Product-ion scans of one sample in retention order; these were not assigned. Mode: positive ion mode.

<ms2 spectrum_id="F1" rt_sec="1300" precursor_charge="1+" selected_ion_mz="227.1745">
<moz>80.8744 100.1122 101.1158 102.9847 105.9352 119.9753 120.0237 158.8114 169.9300 171.9330 209.9247 210.1683</moz>
<h>21 41 27 32 26 22 99 22 40 25 21 999</h>
</ms2>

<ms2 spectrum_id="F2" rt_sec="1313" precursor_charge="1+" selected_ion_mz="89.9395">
<moz>68.9934 77.0142 77.9987 78.9990 82.9965 87.0040</moz>
<h>282 62 999 73 584 407</h>
</ms2>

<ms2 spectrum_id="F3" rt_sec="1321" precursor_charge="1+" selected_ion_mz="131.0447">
<moz>89.9399 112.9559 120.0236</moz>
<h>44 999 77</h>
</ms2>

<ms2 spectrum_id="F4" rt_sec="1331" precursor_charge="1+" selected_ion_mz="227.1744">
<moz>100.1121 102.9844 120.0236 156.0801 169.9305 210.1682</moz>
<h>41 36 83 29 26 999</h>
</ms2>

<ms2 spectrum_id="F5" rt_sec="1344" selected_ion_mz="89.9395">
<moz>66.0559 68.9934 75.9228 77.9987 78.9987 80.9969 82.9964 87.0040 88.0043</moz>
<h>60 225 72 999 148 63 667 464 112</h>
</ms2>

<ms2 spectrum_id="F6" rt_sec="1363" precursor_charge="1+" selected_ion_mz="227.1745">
<moz>100.1120 101.1160 102.9848 105.9350 120.0236 123.9461 169.9304 180.0826 200.0948 210.1683 216.2338</moz>
<h>26 24 49 26 108 21 39 21 31 999 21</h>
</ms2>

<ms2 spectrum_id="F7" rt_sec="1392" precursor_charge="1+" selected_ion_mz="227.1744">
<moz>60.0371 98.0027 101.1155 102.9849 119.0123 120.0237 124.0912 128.9902 130.0947 136.9561 169.9299 169.9613 190.8018 196.0447 197.9288 209.8738 210.1684 212.0130</moz>
<h>21 25 46 42 21 160 20 24 23 21 28 25 20 22 21 28 999 23</h>
</ms2>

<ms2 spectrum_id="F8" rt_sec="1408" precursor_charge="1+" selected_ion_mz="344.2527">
<moz>114.0915 196.1335 214.1441 224.1284 241.1550 244.2023 309.1812 309.2175 326.2077 326.2447 327.1917 327.2282</moz>
<h>58 43 310 38 523 77 149 32 999 117 467 182</h>
</ms2>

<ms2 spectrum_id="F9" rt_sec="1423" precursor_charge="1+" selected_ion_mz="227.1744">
<moz>100.1120 101.1155 102.9845 119.9258 119.9514 120.0237 209.9252 210.1683 225.2644</moz>
<h>32 34 50 22 20 136 28 999 23</h>
</ms2>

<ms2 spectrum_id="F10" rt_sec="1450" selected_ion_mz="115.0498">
<moz>59.0365 69.0698 72.9457 85.0392 97.0395 97.0650 97.9711 102.9849 105.9347</moz>
<h>357 786 266 354 598 793 280 999 730</h>
</ms2>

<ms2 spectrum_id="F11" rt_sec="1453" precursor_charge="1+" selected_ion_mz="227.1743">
<moz>94.1155 100.1119 101.1152 110.0786 120.0236 133.0869 167.9916 203.2522 210.1681</moz>
<h>20 38 31 29 112 22 22 23 999</h>
</ms2>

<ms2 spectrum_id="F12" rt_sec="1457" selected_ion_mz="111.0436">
<moz>50.0274 83.0490 83.0598 85.8857 88.9470 93.0505 95.0468 102.9849</moz>
<h>420 999 491 481 434 390 499 872</h>
</ms2>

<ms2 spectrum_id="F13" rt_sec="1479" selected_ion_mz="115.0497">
<moz>68.0424 69.0698 97.0396 97.0647 97.1012 102.9847 105.9345 111.9248</moz>
<h>525 617 679 899 641 999 600 518</h>
</ms2>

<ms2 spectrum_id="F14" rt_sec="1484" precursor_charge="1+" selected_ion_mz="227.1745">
<moz>100.1121 101.1156 102.9848 120.0237 210.1684</moz>
<h>26 31 34 87 999</h>
</ms2>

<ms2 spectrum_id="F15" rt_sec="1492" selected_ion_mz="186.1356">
<moz>58.9280 63.0734 69.0038 69.9203 102.9848 108.0517 108.0682 115.9556 119.9511 120.0237 121.9632 123.9459 129.9708 132.9583 141.9711 142.9428 153.9111 159.9819 160.9535 167.9173 168.1019 168.1386 169.1097 169.9062 169.9778 171.9218 181.9171</moz>
<h>56 73 51 49 160 54 82 74 71 269 53 66 133 172 168 344 205 102 116 941 480 68 999 367 110 291 285</h>
</ms2>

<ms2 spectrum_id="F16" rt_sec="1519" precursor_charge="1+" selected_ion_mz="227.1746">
<moz>100.1121 101.1153 102.9846 105.9347 120.0237 156.0810 210.1683</moz>
<h>48 25 25 22 104 27 999</h>
</ms2>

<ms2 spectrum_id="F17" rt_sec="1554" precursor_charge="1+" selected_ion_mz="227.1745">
<moz>102.9850 105.9349 120.0237 123.9449 164.1458 210.1479 210.1683</moz>
<h>28 24 88 21 21 30 999</h>
</ms2>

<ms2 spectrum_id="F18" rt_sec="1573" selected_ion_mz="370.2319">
<moz>93.9843 118.8391 120.0237 123.9145 126.9882 127.8456 136.0442 169.0864 209.1649 227.1760 238.9973 244.2023 255.1704 261.0215 265.0858 302.9021 336.2283 337.2122 343.2817 343.3064 353.2547 353.2911 354.2388</moz>
<h>44 54 310 41 44 47 40 51 343 290 47 119 381 45 54 44 128 222 50 292 66 244 999</h>
</ms2>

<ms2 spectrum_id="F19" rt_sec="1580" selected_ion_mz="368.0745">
<moz>209.1651 240.1710 322.0349 332.1973 350.0664 350.2076</moz>
<h>79 44 20 116 735 999</h>
</ms2>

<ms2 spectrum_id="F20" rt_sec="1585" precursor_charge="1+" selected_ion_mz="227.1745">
<moz>100.1121 101.1155 102.9848 120.0237 156.0818 210.1136 210.1479 210.1683</moz>
<h>26 47 27 74 21 22 23 999</h>
</ms2>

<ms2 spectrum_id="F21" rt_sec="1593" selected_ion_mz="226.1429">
<moz>51.0133 55.0421 60.9920 64.0243 66.0491 86.9104 89.8710 100.1121 100.1217 102.9847 105.8541 119.9505 120.0236 136.0479 138.9951 157.0419 182.0588 199.0867 200.0692 209.1649 220.0614 220.2463</moz>
<h>20 22 21 24 24 24 24 109 25 65 21 35 150 21 22 25 28 48 38 999 23 23</h>
</ms2>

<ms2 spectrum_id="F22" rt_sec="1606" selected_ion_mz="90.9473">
<moz>53.4305 53.8068 54.3506 55.8004 57.5077 62.4178 63.1737 66.5019 69.1148 78.9989 79.0033 80.6041 88.0041 88.4932 89.1640 89.3034</moz>
<h>317 294 447 336 333 333 299 308 328 722 389 403 999 345 363 308</h>
</ms2>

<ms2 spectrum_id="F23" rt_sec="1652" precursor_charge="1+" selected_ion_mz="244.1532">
<moz>100.0756 102.9846 120.0236 128.0707 155.0028 201.0319 209.1647 210.1678 227.1472 227.1752 228.1230 228.1595 228.1786</moz>
<h>170 23 44 46 50 72 80 62 999 83 528 111 56</h>
</ms2>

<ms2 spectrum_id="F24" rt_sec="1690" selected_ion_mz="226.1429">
<moz>93.9200 100.1120 102.9847 104.0511 120.0238 141.1028 178.1959 198.0210 199.0859 209.1362 209.1648 211.0800 216.9192</moz>
<h>28 131 91 28 120 30 27 28 61 49 999 30 26</h>
</ms2>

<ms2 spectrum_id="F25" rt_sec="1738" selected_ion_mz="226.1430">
<moz>57.9379 64.0337 66.9684 81.0624 81.9710 87.0767 100.1120 102.9850 105.9350 120.0235 123.9458 125.8877 209.1649</moz>
<h>39 31 32 34 35 34 185 103 45 124 49 33 999</h>
</ms2>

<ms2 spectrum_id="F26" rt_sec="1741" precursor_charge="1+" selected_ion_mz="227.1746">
<moz>100.1119 101.1156 102.9850 120.0238 164.1456 210.1683 211.1528 214.1808 219.1741 227.1758</moz>
<h>47 30 54 68 441 999 20 33 34 26</h>
</ms2>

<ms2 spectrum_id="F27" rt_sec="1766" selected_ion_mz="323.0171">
<moz>251.0341 295.0240 304.0243 305.0277 323.0188</moz>
<h>82 104 734 118 999</h>
</ms2>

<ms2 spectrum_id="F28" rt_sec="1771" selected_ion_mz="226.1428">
<moz>50.8994 54.0850 72.0832 76.0428 89.9905 98.0015 100.1121 102.9847 105.9348 113.8881 120.0237 138.1700 145.1333 159.8155 180.7923 182.0433 182.0592 188.0687 199.0862 199.1803 204.8345 209.0707 209.1648 215.1273 219.1446</moz>
<h>28 27 28 33 35 28 161 93 51 24 163 27 69 28 29 30 34 29 62 115 33 57 999 29 29</h>
</ms2>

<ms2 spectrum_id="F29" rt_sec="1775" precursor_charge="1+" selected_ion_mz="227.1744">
<moz>100.1120 101.1153 105.9344 120.0236 128.1071 164.1455 210.1682</moz>
<h>32 32 23 62 43 120 999</h>
</ms2>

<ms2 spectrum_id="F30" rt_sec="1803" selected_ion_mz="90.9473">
<moz>51.9233 72.0331 72.9373 78.9989 87.0139 88.0041</moz>
<h>199 206 290 999 247 458</h>
</ms2>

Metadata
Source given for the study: environmental samples
MS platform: LTQ Orbitrap Velos Pro
Microcosm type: abiotic
Material: stream water
Health: hydraulic fracturing impacted
Setting: Alex Branch stream
Treatment: DBNPA biocide
Time: day 0
Dataset: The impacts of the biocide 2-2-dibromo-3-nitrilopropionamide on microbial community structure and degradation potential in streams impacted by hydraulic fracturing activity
